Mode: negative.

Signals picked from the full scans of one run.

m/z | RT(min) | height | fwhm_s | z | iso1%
1035.739 | 17.02 | 6.4e1 | 18 | - | -
495.340 | 17.03 | 4.0e2 | 5 | 1 | 39
903.681 | 17.03 | 2.0e2 | 55 | 1 | 43
885.666 | 17.03 | 1.2e2 | 17 | 1 | 64
930.691 | 17.03 | 1.1e2 | 32 | - | -
873.668 | 17.03 | 1.1e2 | 19 | - | -
918.690 | 17.03 | 9.5e1 | 7 | - | -
957.705 | 17.03 | 7.2e1 | 13 | - | -
932.681 | 17.03 | 5.8e1 | 11 | 1 | 92
1063.771 | 17.04 | 9.4e2 | 43 | 1 | 78
887.680 | 17.04 | 3.0e2 | 47 | - | -
684.507 | 17.04 | 1.5e2 | 56 | - | -
899.666 | 17.04 | 1.1e2 | 11 | - | -
585.355 | 17.04 | 1.1e2 | 3 | - | -
1049.749 | 17.04 | 8.4e1 | 14 | - | -
1021.729 | 17.04 | 7.0e1 | 20 | - | -
697.509 | 17.05 | 5.6e2 | 7 | 1 | 41
437.343 | 17.05 | 1.0e2 | 4 | - | -
1077.755 | 17.05 | 8.8e1 | 20 | - | -
685.496 | 17.05 | 8.7e1 | 8 | - | -
919.681 | 17.05 | 6.7e1 | 10 | - | -
1036.749 | 17.05 | 6.4e1 | 9 | - | -
1005.722 | 17.05 | 5.8e1 | 5 | - | -
466.334 | 17.06 | 1.1e3 | 4 | 1 | 33
699.497 | 17.06 | 4.4e2 | 7 | 1 | 53
926.689 | 17.06 | 6.3e1 | 11 | - | -
452.405 | 17.06 | 1.4e2 | 4 | - | -
873.656 | 17.06 | 9.4e1 | 12 | - | -
479.312 | 17.08 | 8.9e2 | 3 | 1 | 34
100.931 | 17.08 | 2.3e2 | 127 | - | -
162.839 | 17.08 | 1.0e2 | 17 | - | -
199.804 | 17.08 | 7.3e1 | 20 | - | -
831.612 | 17.12 | 7.2e1 | 5 | - | -
481.327 | 17.13 | 9.5e2 | 7 | 1 | 36
787.538 | 17.13 | 9.1e1 | 5 | - | -
685.501 | 17.13 | 8.5e1 | 4 | - | -
200.858 | 17.13 | 7.0e1 | 13 | - | -
1078.765 | 17.14 | 7.1e1 | 15 | 1 | 88
527.442 | 17.16 | 4.2e2 | 11 | 1 | 39
405.264 | 17.17 | 1.4e2 | 27 | - | -
859.630 | 17.17 | 8.6e1 | 4 | - | -
911.677 | 17.17 | 7.0e1 | 17 | - | -
451.347 | 17.18 | 1.1e3 | 3 | 1 | 39
599.380 | 17.18 | 6.8e1 | 6 | - | -
263.166 | 17.19 | 8.4e1 | 11 | 1 | 23
725.542 | 17.19 | 6.7e1 | 3 | - | -
1050.747 | 17.19 | 5.9e1 | 10 | - | -
263.164 | 17.20 | 8.3e1 | 6 | 1 | 23
713.505 | 17.20 | 7.9e1 | 16 | 1 | 45
160.841 | 17.21 | 1.1e2 | 24 | - | -
669.516 | 17.22 | 1.4e3 | 7 | 1 | 51
773.580 | 17.22 | 7.3e1 | 4 | 1 | 56
1066.780 | 17.23 | 1.1e2 | 9 | 1 | 39
904.674 | 17.23 | 8.0e1 | 17 | - | -
725.563 | 17.23 | 7.0e1 | 5 | - | -
479.344 | 17.25 | 3.0e2 | 2 | - | -
685.497 | 17.25 | 8.2e1 | 4 | - | -
846.611 | 17.26 | 7.6e1 | 15 | - | -
829.609 | 17.28 | 8.3e1 | 11 | 1 | 70
655.495 | 17.28 | 7.4e1 | 21 | - | -
847.625 | 17.28 | 6.9e1 | 6 | - | -
817.559 | 17.28 | 6.5e1 | 8 | - | -
920.675 | 17.29 | 6.2e1 | 10 | - | -
405.272 | 17.30 | 1.0e2 | 6 | - | -
890.665 | 17.30 | 6.5e1 | 9 | - | -
451.332 | 17.31 | 1.9e2 | 4 | - | -
845.615 | 17.31 | 1.1e2 | 9 | - | -
913.671 | 17.31 | 6.6e1 | 17 | - | -
859.630 | 17.33 | 6.8e1 | 4 | - | -
919.677 | 17.34 | 1.0e2 | 17 | - | -
925.691 | 17.34 | 7.4e1 | 3 | - | -
697.510 | 17.35 | 5.2e2 | 8 | 1 | 54
927.701 | 17.35 | 6.8e1 | 7 | - | -
451.335 | 17.36 | 1.8e2 | 27 | - | -
899.651 | 17.36 | 1.7e2 | 13 | - | -
781.612 | 17.36 | 7.2e1 | 17 | - | -
199.804 | 17.36 | 7.0e1 | 11 | - | -
1066.792 | 17.37 | 1.0e2 | 4 | - | -
904.692 | 17.37 | 7.7e1 | 6 | - | -
671.515 | 17.37 | 7.6e1 | 8 | - | -
741.508 | 17.37 | 6.2e1 | 10 | - | -
899.660 | 17.38 | 1.8e2 | 24 | 1 | 74
699.508 | 17.38 | 1.6e2 | 8 | - | -
437.345 | 17.38 | 6.3e1 | 5 | - | -
889.671 | 17.39 | 1.3e2 | 25 | - | -
573.433 | 17.39 | 9.9e1 | 10 | - | -
115.916 | 17.39 | 4.5e2 | 150 | - | -
467.314 | 17.39 | 1.9e2 | 7 | - | -
641.486 | 17.39 | 1.1e2 | 5 | - | -
1066.777 | 17.39 | 1.0e2 | 10 | - | -
943.698 | 17.39 | 9.1e1 | 28 | 1 | 81
1077.764 | 17.39 | 8.2e1 | 21 | 1 | 71
925.683 | 17.39 | 7.9e1 | 12 | 1 | 64
1049.754 | 17.39 | 7.0e1 | 20 | 1 | 82
957.710 | 17.39 | 6.4e1 | 12 | 1 | 58
1007.722 | 17.39 | 6.2e1 | 11 | - | -
795.600 | 17.39 | 6.0e1 | 31 | - | -
883.652 | 17.39 | 5.8e1 | 8 | 1 | 77
915.672 | 17.40 | 7.8e2 | 19 | - | -
886.675 | 17.40 | 3.7e2 | 14 | - | -
917.670 | 17.40 | 3.7e2 | 17 | 1 | 46
135.893 | 17.40 | 8.1e1 | 13 | - | -
495.325 | 17.42 | 6.8e1 | 6 | - | -
885.670 | 17.43 | 6.2e2 | 13 | - | -
903.681 | 17.43 | 1.9e2 | 25 | - | -
931.671 | 17.43 | 9.4e1 | 6 | 1 | 53
482.339 | 17.43 | 6.4e1 | 7 | - | -
916.676 | 17.44 | 5.0e2 | 20 | - | -
437.340 | 17.44 | 5.9e1 | 11 | - | -
871.659 | 17.44 | 1.9e2 | 8 | - | -
925.695 | 17.44 | 8.9e1 | 6 | - | -
1005.718 | 17.46 | 6.3e1 | 9 | - | -
160.842 | 17.48 | 1.2e2 | 18 | - | -
873.661 | 17.49 | 1.2e2 | 19 | - | -
871.655 | 17.50 | 1.7e2 | 10 | - | -
904.681 | 17.50 | 8.3e1 | 19 | - | -
263.162 | 17.50 | 8.0e1 | 9 | - | -
930.692 | 17.50 | 1.6e2 | 6 | 1 | 62
479.332 | 17.50 | 7.3e1 | 8 | - | -
197.807 | 17.51 | 1.4e2 | 37 | - | -
872.660 | 17.52 | 1.2e2 | 16 | - | -
263.166 | 17.52 | 8.4e1 | 4 | - | -
200.856 | 17.52 | 7.0e1 | 16 | - | -
867.670 | 17.52 | 5.9e1 | 15 | - | -
713.507 | 17.53 | 8.5e1 | 11 | - | -
901.680 | 17.54 | 7.3e2 | 105 | 1 | 66
162.838 | 17.55 | 9.8e1 | 31 | - | -
899.666 | 17.55 | 9.6e1 | 11 | - | -
727.506 | 17.55 | 6.1e1 | 5 | - | -
263.163 | 17.55 | 8.6e1 | 12 | - | -
669.488 | 17.56 | 8.8e2 | 5 | 1 | 53
929.698 | 17.56 | 2.3e2 | 29 | 1 | 69
859.621 | 17.56 | 6.5e1 | 6 | - | -
135.897 | 17.56 | 6.0e1 | 11 | - | -
925.700 | 17.57 | 8.0e1 | 5 | - | -
943.685 | 17.57 | 6.1e1 | 7 | - | -
685.514 | 17.60 | 3.3e2 | 6 | 1 | 46
132.867 | 17.60 | 2.5e2 | 6 | - | -
134.862 | 17.60 | 2.1e2 | 6 | - | -
136.860 | 17.61 | 7.8e1 | 7 | - | -
655.510 | 17.61 | 5.9e1 | 3 | - | -
529.422 | 17.61 | 2.8e2 | 7 | 1 | 36
223.799 | 17.61 | 1.1e2 | 5 | - | -
123.902 | 17.61 | 9.0e1 | 5 | - | -
225.796 | 17.61 | 6.9e1 | 4 | - | -
125.899 | 17.61 | 6.1e1 | 6 | - | -
221.803 | 17.62 | 6.9e1 | 3 | - | -
929.710 | 17.64 | 2.2e2 | 7 | - | -
405.270 | 17.64 | 1.1e2 | 6 | 1 | 32
925.689 | 17.66 | 7.0e1 | 10 | - | -
479.335 | 17.66 | 6.2e1 | 5 | - | -
711.526 | 17.67 | 6.8e1 | 4 | - | -
697.479 | 17.68 | 1.7e3 | 6 | 1 | 46
670.512 | 17.68 | 1.3e2 | 7 | - | -
719.470 | 17.68 | 1.1e2 | 3 | 1 | 62
136.889 | 17.71 | 2.1e2 | 48 | - | -
903.685 | 17.71 | 2.1e2 | 6 | - | -
929.716 | 17.73 | 2.4e2 | 8 | 1 | 72
613.428 | 17.73 | 1.3e2 | 8 | 1 | 50
573.432 | 17.73 | 9.2e1 | 6 | - | -
899.667 | 17.73 | 7.6e1 | 5 | - | -
655.501 | 17.73 | 7.6e1 | 10 | - | -
845.615 | 17.73 | 7.0e1 | 5 | - | -
162.841 | 17.73 | 6.1e1 | 5 | - | -
134.889 | 17.74 | 4.2e2 | 52 | - | -
683.509 | 17.74 | 2.5e2 | 12 | - | -
917.672 | 17.74 | 1.2e2 | 5 | - | -
1005.733 | 17.74 | 6.1e1 | 4 | - | -
943.701 | 17.75 | 5.9e1 | 6 | - | -
927.681 | 17.76 | 6.4e1 | 7 | - | -
957.715 | 17.76 | 6.1e1 | 5 | - | -
707.512 | 17.77 | 6.8e1 | 3 | 1 | 53
913.684 | 17.77 | 6.6e1 | 2 | - | -
887.684 | 17.78 | 6.7e2 | 9 | 1 | 63
902.682 | 17.78 | 3.6e2 | 2 | - | -
883.663 | 17.78 | 7.0e1 | 11 | - | -
136.866 | 17.82 | 8.4e2 | 3 | - | -
138.866 | 17.82 | 7.0e2 | 2 | 1 | 9
114.938 | 17.82 | 1.9e2 | 3 | - | -
137.875 | 17.82 | 1.1e2 | 3 | - | -
142.868 | 17.82 | 6.6e1 | 3 | - | -
147.902 | 17.82 | 6.1e1 | 2 | - | -
168.832 | 17.83 | 1.0e3 | 4 | - | -
174.826 | 17.83 | 7.0e2 | 3 | - | -
176.827 | 17.83 | 2.4e2 | 3 | - | -
314.736 | 17.83 | 1.7e2 | 4 | - | -
171.836 | 17.83 | 1.0e2 | 3 | - | -
173.832 | 17.83 | 9.2e1 | 3 | - | -
116.926 | 17.84 | 1.6e2 | 6 | - | -
141.868 | 17.84 | 1.3e2 | 5 | - | -
302.708 | 17.84 | 1.1e2 | 5 | - | -
196.814 | 17.85 | 7.8e1 | 4 | - | -
164.832 | 17.86 | 5.6e2 | 3 | - | -
201.801 | 17.86 | 3.5e2 | 4 | - | -
158.846 | 17.86 | 1.9e2 | 4 | - | -
193.815 | 17.86 | 1.7e2 | 3 | - | -
166.833 | 17.87 | 9.5e1 | 4 | - | -
271.738 | 17.88 | 6.4e1 | 4 | - | -
125.873 | 17.91 | 2.1e2 | 8 | - | -
127.870 | 17.91 | 1.3e2 | 8 | - | -
